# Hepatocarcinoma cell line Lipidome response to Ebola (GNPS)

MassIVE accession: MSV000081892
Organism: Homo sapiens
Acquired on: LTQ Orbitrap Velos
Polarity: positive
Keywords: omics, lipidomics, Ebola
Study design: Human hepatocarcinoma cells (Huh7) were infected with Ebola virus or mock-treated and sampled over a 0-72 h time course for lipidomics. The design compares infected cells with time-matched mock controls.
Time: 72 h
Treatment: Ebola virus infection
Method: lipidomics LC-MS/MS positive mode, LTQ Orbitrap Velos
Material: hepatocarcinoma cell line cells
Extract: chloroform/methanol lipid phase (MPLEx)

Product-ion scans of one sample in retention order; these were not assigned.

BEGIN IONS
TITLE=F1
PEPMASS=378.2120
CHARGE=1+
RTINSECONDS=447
95.032 123
99.125 609
100.950 202
109.137 169
111.122 194
113.085 315
115.081 499
121.044 89
123.041 296
125.156 195
137.113 133
141.142 229
155.124 104
157.113 223
159.157 112
195.121 107
248.247 271
289.272 76
317.881 144
320.288 82
360.321 999
361.270 558
END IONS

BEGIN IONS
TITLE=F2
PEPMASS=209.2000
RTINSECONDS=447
109.097 17
113.080 30
121.154 33
133.175 13
135.132 27
139.155 27
149.025 860
151.150 52
152.105 13
153.159 33
163.161 58
167.048 452
173.218 18
181.218 24
182.175 54
191.050 999
END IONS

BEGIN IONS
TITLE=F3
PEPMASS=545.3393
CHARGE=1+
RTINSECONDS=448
125.088 24
184.111 999
416.289 12
469.412 10
489.277 54
490.328 32
511.335 23
527.772 49
528.433 868
529.415 208
END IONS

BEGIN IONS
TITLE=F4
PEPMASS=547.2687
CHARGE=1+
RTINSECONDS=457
184.080 223
211.169 36
309.275 33
375.337 34
417.364 56
433.304 44
447.375 70
459.419 46
469.358 43
471.519 48
473.302 32
487.470 257
488.560 44
489.495 63
501.329 56
503.496 31
510.658 37
511.717 81
512.429 42
528.479 568
529.420 999
530.476 217
END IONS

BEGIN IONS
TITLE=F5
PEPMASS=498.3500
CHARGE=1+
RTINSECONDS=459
104.107 412
105.110 113
184.074 999
185.077 349
186.078 209
258.113 15
259.119 11
314.277 13
315.280 21
479.334 43
480.337 70
498.347 169
END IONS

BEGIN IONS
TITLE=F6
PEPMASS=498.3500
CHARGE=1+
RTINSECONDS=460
104.104 54
105.119 23
184.084 285
185.103 85
186.097 20
479.413 999
480.399 249
END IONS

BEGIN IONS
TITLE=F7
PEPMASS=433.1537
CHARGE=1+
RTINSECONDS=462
159.162 23
187.165 17
215.232 91
223.027 66
227.088 16
241.247 12
243.166 12
245.041 83
271.202 94
279.083 238
321.091 245
335.154 651
377.120 999
414.420 14
415.302 43
416.288 11
END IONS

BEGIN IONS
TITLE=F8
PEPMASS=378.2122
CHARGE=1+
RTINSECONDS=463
85.060 118
97.119 192
99.110 432
109.145 177
111.126 252
113.050 160
115.150 347
123.071 258
137.134 143
141.176 165
157.138 181
195.191 177
215.995 119
248.165 223
280.136 357
318.137 253
321.039 633
322.022 999
343.296 107
359.396 183
360.315 465
361.301 313
END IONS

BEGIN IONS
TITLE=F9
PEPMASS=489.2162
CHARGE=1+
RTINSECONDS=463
108.026 23
108.954 19
117.009 30
123.080 47
145.884 25
147.021 163
156.048 26
165.031 43
241.063 28
321.029 565
377.092 999
433.154 301
462.936 24
489.214 434
END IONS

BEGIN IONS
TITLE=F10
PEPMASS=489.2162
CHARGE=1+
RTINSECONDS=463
123.150 15
248.965 13
319.262 11
329.323 15
341.330 11
345.165 12
359.343 21
377.101 622
385.358 11
401.242 27
415.254 16
429.319 26
433.167 999
434.073 13
443.091 25
445.512 12
453.254 25
454.368 22
470.534 46
471.394 195
472.288 70
480.945 50
END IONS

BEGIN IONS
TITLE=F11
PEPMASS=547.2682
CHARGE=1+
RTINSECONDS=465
184.095 338
185.119 25
311.312 28
361.309 19
403.292 18
417.335 67
427.163 18
433.223 17
459.338 57
473.374 26
485.486 22
486.465 18
487.420 90
488.490 24
489.399 35
491.242 53
501.377 32
511.349 45
512.342 19
528.383 999
529.416 905
530.344 178
END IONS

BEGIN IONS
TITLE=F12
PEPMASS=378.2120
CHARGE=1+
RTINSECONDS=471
95.107 105
97.044 272
101.052 246
109.041 100
111.141 202
113.135 242
115.103 274
123.070 349
137.183 105
141.093 147
155.135 101
157.020 299
171.143 107
195.182 98
196.159 109
248.184 372
318.185 173
320.335 147
343.249 108
359.438 334
360.435 999
361.292 319
END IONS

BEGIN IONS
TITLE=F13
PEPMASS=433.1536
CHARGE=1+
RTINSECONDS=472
123.160 67
127.122 51
137.127 55
171.032 47
205.146 48
215.156 82
245.139 65
271.222 56
279.085 205
303.202 63
320.946 242
333.208 55
335.169 514
373.291 102
375.179 46
377.058 815
387.384 85
389.316 84
397.320 104
414.393 205
415.297 999
416.219 340
END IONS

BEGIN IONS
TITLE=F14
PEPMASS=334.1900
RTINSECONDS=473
98.954 79
109.135 98
111.147 124
127.021 145
137.141 77
163.052 91
164.081 106
165.211 69
169.140 225
171.124 203
187.163 97
204.175 134
215.204 115
235.213 122
253.200 91
271.210 145
274.258 109
292.321 101
299.258 223
315.748 93
316.378 882
317.247 999
END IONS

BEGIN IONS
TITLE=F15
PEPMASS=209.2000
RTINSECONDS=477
99.061 17
100.131 14
113.128 31
121.157 16
135.126 40
139.175 28
149.055 899
151.092 72
153.162 34
163.211 82
165.056 19
167.039 606
173.067 42
181.220 24
191.096 999
END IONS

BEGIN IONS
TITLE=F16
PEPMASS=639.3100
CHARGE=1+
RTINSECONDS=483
147.117 11
337.025 35
338.028 35
339.029 26
393.087 65
394.090 89
395.092 76
469.110 13
470.120 24
471.125 29
525.180 34
526.185 221
527.187 309
581.245 27
582.247 371
583.250 999
639.313 147
END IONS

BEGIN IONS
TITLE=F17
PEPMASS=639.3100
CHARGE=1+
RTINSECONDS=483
526.206 30
527.247 34
581.315 105
582.340 780
583.276 999
END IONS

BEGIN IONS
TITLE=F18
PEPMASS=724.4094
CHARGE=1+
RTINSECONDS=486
248.212 207
278.238 141
303.151 132
364.361 176
380.395 177
384.342 167
407.162 219
464.246 138
477.457 208
538.338 181
591.607 162
593.785 224
594.569 227
595.469 139
634.627 151
637.364 500
638.478 617
666.729 383
680.684 139
688.571 169
706.738 999
707.672 576
END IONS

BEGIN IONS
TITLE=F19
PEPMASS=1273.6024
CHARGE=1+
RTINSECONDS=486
144.989 30
147.988 30
171.877 28
177.155 29
183.213 25
229.109 26
277.081 28
317.388 26
323.977 29
337.021 54
338.712 26
353.344 28
393.087 106
477.432 33
525.179 302
581.243 999
637.306 275
656.437 32
716.998 31
795.633 34
1013.131 28
1123.744 30
END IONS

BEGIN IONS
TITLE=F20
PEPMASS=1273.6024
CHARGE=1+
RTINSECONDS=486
469.146 34
525.261 167
581.332 405
637.411 999
END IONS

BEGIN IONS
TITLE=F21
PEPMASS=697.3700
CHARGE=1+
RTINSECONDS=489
295.213 31
307.206 33
409.371 37
437.364 41
453.329 34
507.361 38
509.171 51
567.458 114
593.577 31
599.458 33
621.568 30
623.511 37
637.410 999
638.490 130
639.590 65
653.182 40
659.456 267
660.580 129
662.588 34
678.520 89
679.641 294
680.562 88
END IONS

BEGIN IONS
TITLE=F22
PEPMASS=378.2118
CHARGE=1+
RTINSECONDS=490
95.014 171
97.042 431
99.103 545
101.051 310
109.103 148
113.105 261
115.117 444
123.119 256
141.184 270
142.102 152
157.143 308
159.119 104
248.108 348
291.316 111
318.179 218
320.249 145
321.101 148
322.202 193
343.302 134
359.311 310
360.330 999
361.242 461
END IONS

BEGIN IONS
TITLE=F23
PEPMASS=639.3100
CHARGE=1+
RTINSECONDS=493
337.023 28
338.028 26
339.029 24
393.088 46
394.091 87
395.092 63
469.112 12
470.122 14
471.124 27
525.182 25
526.185 114
527.187 294
581.248 12
582.247 220
583.250 999
639.312 158
END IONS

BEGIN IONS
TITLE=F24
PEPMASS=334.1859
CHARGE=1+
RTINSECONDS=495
97.033 273
109.138 132
111.045 160
113.112 248
115.113 141
123.154 179
149.078 109
163.194 73
167.009 221
169.168 223
171.170 248
204.136 129
218.107 108
274.179 239
275.060 106
283.268 81
288.341 102
292.278 104
299.179 161
306.123 110
316.242 999
317.160 975
END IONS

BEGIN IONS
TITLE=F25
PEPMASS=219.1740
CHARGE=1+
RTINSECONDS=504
111.100 157
119.157 16
123.131 74
137.183 77
141.028 49
145.186 29
158.082 10
159.057 484
163.202 286
175.174 164
177.160 378
178.030 113
178.894 26
187.210 12
191.223 178
201.233 999
202.158 43
203.217 123
END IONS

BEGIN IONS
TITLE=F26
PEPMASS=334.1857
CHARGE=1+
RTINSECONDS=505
91.105 73
99.125 276
109.096 214
115.070 206
123.094 196
125.128 105
149.177 238
156.966 196
167.088 110
169.214 270
171.157 219
204.157 65
215.197 76
250.191 70
271.078 116
274.175 139
276.184 64
298.274 113
299.239 123
306.261 104
316.246 807
317.210 999
END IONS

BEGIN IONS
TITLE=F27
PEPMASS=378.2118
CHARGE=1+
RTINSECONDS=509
95.128 178
97.121 501
99.029 680
101.123 305
115.054 537
123.145 323
141.105 323
157.073 481
159.183 217
195.239 168
196.208 143
231.155 192
248.190 358
311.231 165
318.123 324
322.189 184
334.330 141
343.189 146
350.334 212
359.304 447
360.272 999
361.216 937
END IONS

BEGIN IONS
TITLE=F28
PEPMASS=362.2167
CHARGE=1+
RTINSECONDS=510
97.078 158
98.999 278
101.103 104
111.153 77
113.131 211
119.154 146
123.111 163
141.101 48
157.099 125
181.231 65
215.157 62
232.233 50
239.221 42
240.290 161
241.282 174
285.224 62
295.280 66
302.184 82
327.195 96
343.400 57
344.324 360
345.178 999
END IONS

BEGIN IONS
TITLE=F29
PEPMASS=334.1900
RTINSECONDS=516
97.097 235
99.135 108
101.079 308
111.091 100
113.091 265
115.138 175
125.071 94
149.073 203
151.111 120
157.125 161
169.139 250
171.193 173
196.147 106
204.074 129
215.207 99
257.203 94
274.257 124
290.228 100
298.300 85
299.145 130
316.238 778
317.156 999
END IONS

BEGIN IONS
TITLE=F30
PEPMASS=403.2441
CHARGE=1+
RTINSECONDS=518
191.193 26
213.187 26
255.210 30
271.129 51
279.328 32
283.296 999
284.346 234
305.191 23
315.296 36
326.141 23
329.134 120
343.245 64
345.135 75
347.263 42
357.250 50
359.245 28
361.432 45
367.111 56
368.274 37
384.374 71
385.342 427
386.333 195
END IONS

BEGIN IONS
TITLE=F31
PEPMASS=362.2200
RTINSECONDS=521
119.086 999
120.089 556
240.269 187
241.273 342
242.286 27
243.288 55
END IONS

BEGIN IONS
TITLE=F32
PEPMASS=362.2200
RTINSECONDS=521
91.096 44
92.060 21
119.110 999
120.118 608
121.107 24
242.299 247
END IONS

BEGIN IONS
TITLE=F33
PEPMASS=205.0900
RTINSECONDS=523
97.134 17
107.061 20
109.136 51
111.150 32
123.157 49
131.162 33
133.089 26
145.156 63
147.168 171
149.017 999
163.154 152
163.975 36
171.039 10
177.160 172
178.187 16
181.859 19
185.219 15
187.234 421
END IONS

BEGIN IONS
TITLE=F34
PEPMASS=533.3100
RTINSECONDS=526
255.197 41
287.242 45
343.177 55
347.302 48
391.393 43
403.363 153
419.474 46
433.485 43
445.446 197
459.344 77
471.216 126
473.326 217
475.434 124
487.309 133
489.479 57
497.543 96
498.409 96
514.416 156
515.498 999
516.371 217
521.902 53
525.004 194
END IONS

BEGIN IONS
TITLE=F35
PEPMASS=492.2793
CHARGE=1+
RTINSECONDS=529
110.986 80
113.029 151
123.012 141
141.160 84
155.166 91
157.055 168
319.289 90
362.221 480
403.342 155
431.358 80
432.207 292
433.249 102
434.326 97
446.352 87
447.317 81
455.295 89
456.382 118
457.281 287
473.359 689
474.351 999
475.259 547
483.695 104
END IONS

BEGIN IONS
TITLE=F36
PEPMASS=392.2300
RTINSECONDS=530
97.121 154
99.083 262
113.136 401
115.133 156
123.078 126
127.081 101
140.943 132
149.095 304
150.098 127
157.148 209
169.155 133
195.171 101
262.249 123
279.242 135
280.231 174
332.349 118
333.243 143
334.247 181
356.979 639
373.318 403
374.374 928
375.212 999
END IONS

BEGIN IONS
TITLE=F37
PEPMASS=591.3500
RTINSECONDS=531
291.214 80
312.854 72
363.250 62
389.296 55
401.136 60
403.324 55
419.319 50
461.405 200
477.405 60
503.335 137
515.409 59
517.398 71
529.515 153
531.327 248
532.459 54
533.380 207
545.580 60
555.644 84
556.431 62
572.517 102
573.465 999
574.429 434
END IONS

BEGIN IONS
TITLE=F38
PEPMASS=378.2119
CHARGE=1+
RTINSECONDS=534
91.109 110
97.107 423
99.103 550
101.092 178
111.107 180
113.149 513
115.057 433
123.084 297
141.127 306
142.122 156
157.160 203
195.236 116
248.021 270
248.996 123
304.139 112
318.343 158
319.324 131
320.251 164
331.185 110
343.254 164
360.250 999
361.187 714
END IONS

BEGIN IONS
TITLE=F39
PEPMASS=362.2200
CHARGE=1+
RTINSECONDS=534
93.122 41
97.093 101
99.085 169
109.147 39
113.024 141
115.132 52
119.048 754
120.105 520
123.030 85
141.052 62
151.069 47
157.045 69
241.253 999
243.234 202
244.288 34
302.129 110
303.366 41
321.211 35
326.298 83
327.217 131
344.295 296
345.272 682
END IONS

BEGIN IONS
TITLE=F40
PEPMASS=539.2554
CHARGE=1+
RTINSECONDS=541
115.031 12
131.052 54
141.106 19
144.141 22
159.098 515
175.010 186
231.094 321
237.239 11
253.148 181
287.228 25
295.136 17
309.162 13
409.267 24
451.154 15
465.210 16
479.371 18
481.397 17
483.242 999
483.883 29
520.408 16
521.474 55
522.420 15
END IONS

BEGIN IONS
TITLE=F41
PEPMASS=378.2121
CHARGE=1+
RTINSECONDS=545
99.077 484
101.101 293
111.102 322
115.057 467
139.026 90
141.132 239
142.186 190
155.101 125
157.181 418
159.180 120
181.207 86
231.197 139
295.237 106
315.270 105
318.257 187
331.208 89
332.349 101
342.374 93
343.276 205
359.352 431
360.356 999
361.250 524
END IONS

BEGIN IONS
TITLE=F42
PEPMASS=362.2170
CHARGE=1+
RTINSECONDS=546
97.102 217
99.047 236
113.114 215
115.106 163
119.140 131
123.151 181
132.139 47
141.184 95
157.100 125
169.181 55
191.242 48
215.184 101
240.296 82
285.178 57
287.189 73
295.216 77
301.930 141
317.375 50
320.318 48
326.345 69
327.266 109
345.207 999
END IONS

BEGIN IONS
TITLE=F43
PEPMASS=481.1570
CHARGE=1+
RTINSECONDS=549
99.026 176
109.101 12
113.000 87
117.037 48
123.042 23
128.977 63
137.057 14
147.021 23
159.021 71
181.009 80
209.079 12
211.019 999
215.083 153
229.030 847
237.111 22
251.126 14
271.146 12
274.991 416
351.178 12
369.166 20
425.096 45
463.147 27
END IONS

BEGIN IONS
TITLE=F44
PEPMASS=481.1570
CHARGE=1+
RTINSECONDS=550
113.073 32
123.133 43
211.006 309
229.036 652
237.070 35
251.211 34
274.969 999
293.260 32
295.120 31
309.063 111
351.228 87
369.156 110
381.100 46
387.127 48
393.319 60
421.341 147
423.198 59
425.065 773
435.425 48
445.353 68
462.335 156
463.331 356
END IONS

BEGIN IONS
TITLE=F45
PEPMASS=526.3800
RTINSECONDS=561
91.938 13
104.107 380
105.110 170
184.074 999
185.077 351
186.078 254
190.862 13
199.133 40
205.212 15
226.893 12
283.264 39
297.125 18
298.131 30
343.310 28
357.155 13
476.679 13
508.367 144
526.378 574
END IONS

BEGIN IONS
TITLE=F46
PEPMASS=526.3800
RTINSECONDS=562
184.086 258
185.079 110
186.114 56
327.257 15
491.487 10
506.437 38
507.448 527
508.433 999
509.390 94
END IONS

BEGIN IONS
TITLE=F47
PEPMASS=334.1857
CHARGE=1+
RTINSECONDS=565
97.125 416
99.113 354
111.135 138
113.146 181
115.072 184
131.176 94
141.188 104
149.164 147
157.191 395
167.213 206
169.179 413
204.112 147
214.983 85
243.034 110
258.068 80
259.146 85
274.185 265
298.265 82
299.151 305
306.191 165
316.306 999
317.169 931
END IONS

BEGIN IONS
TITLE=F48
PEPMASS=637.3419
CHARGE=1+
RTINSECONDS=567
165.031 137
229.099 28
239.084 23
241.063 71
297.125 122
353.188 992
393.088 18
469.156 17
525.153 22
525.221 250
581.282 999
637.342 937
END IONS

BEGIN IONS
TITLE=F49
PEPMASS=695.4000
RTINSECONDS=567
181.083 15
219.969 10
221.116 13
221.854 11
293.135 12
346.269 11
353.189 59
376.972 11
404.777 11
505.358 11
530.651 12
581.280 179
594.971 11
637.342 999
695.397 419
END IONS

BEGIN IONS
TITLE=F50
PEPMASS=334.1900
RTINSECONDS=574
99.087 228
101.055 245
109.073 215
113.108 202
115.132 145
123.150 275
125.009 99
128.944 118
139.028 188
149.130 283
167.119 282
169.083 339
171.121 391
213.162 163
215.040 210
229.245 129
243.104 140
274.073 378
299.232 430
315.694 154
316.390 869
317.195 999
END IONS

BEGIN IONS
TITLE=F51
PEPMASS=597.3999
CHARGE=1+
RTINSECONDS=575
123.042 814
137.058 344
179.070 118
181.084 353
193.084 193
195.100 406
209.079 337
219.174 999
221.115 151
223.095 299
237.110 388
239.086 148
251.125 172
253.104 135
255.120 118
267.121 220
295.151 278
307.155 158
309.167 156
353.164 229
367.177 167
597.407 829
END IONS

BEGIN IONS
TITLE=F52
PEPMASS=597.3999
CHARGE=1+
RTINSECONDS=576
219.197 999
253.224 70
293.225 71
307.279 78
311.256 75
339.224 123
353.306 94
367.234 111
423.304 78
465.255 75
467.296 335
509.383 132
521.449 78
523.371 85
524.448 80
537.427 135
538.784 77
539.424 147
561.406 82
578.725 124
579.477 527
580.385 275
END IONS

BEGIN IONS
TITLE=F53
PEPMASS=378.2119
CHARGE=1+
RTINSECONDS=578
95.009 155
97.078 418
99.024 616
101.089 230
109.126 155
111.101 247
113.005 183
115.079 839
123.091 176
137.105 149
139.142 120
141.143 285
157.113 204
231.081 114
248.152 354
279.311 121
295.283 116
318.156 182
343.204 115
359.309 280
360.282 999
361.280 570
END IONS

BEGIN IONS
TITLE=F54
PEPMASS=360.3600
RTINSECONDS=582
91.052 88
109.112 34
112.992 41
119.129 184
181.128 21
240.287 250
268.315 999
283.274 25
300.235 27
302.200 24
315.007 35
325.040 54
342.278 191
343.202 474
END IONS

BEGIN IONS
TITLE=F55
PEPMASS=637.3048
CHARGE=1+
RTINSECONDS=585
307.187 39
315.120 43
337.086 310
363.208 68
371.150 38
393.139 959
413.108 145
449.223 99
469.174 225
525.279 318
581.334 999
END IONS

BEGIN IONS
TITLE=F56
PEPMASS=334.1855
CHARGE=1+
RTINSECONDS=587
97.034 261
99.096 238
101.072 260
109.089 258
113.109 203
115.089 131
123.164 180
137.145 88
141.161 122
149.120 184
153.129 156
155.158 105
157.155 173
169.149 296
171.182 316
204.168 89
274.220 126
276.331 91
299.177 207
306.301 135
316.206 991
317.149 999
END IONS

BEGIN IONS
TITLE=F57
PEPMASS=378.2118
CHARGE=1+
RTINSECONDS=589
85.031 117
95.120 138
99.027 438
101.093 148
111.094 227
113.116 298
115.124 411
123.077 319
131.041 97
137.088 152
142.140 147
155.095 154
157.112 323
171.145 135
248.166 360
311.366 109
319.303 128
332.189 111
343.231 297
359.415 333
360.326 999
361.254 597
END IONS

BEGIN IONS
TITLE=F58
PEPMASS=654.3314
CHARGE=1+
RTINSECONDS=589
99.026 34
147.117 12
329.097 104
330.101 98
353.002 23
385.164 19
386.163 20
409.063 111
410.068 87
485.097 27
486.099 31
541.157 175
542.161 495
597.220 176
598.224 999
637.304 51
END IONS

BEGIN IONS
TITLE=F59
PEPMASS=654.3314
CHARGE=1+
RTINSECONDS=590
329.188 10
385.172 10
541.253 21
542.243 53
597.328 146
598.339 480
637.395 999
END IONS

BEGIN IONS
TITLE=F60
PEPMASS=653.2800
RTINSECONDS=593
99.026 15
329.098 90
353.002 10
385.161 40
409.064 74
485.096 19
541.158 370
597.220 999
653.284 734
END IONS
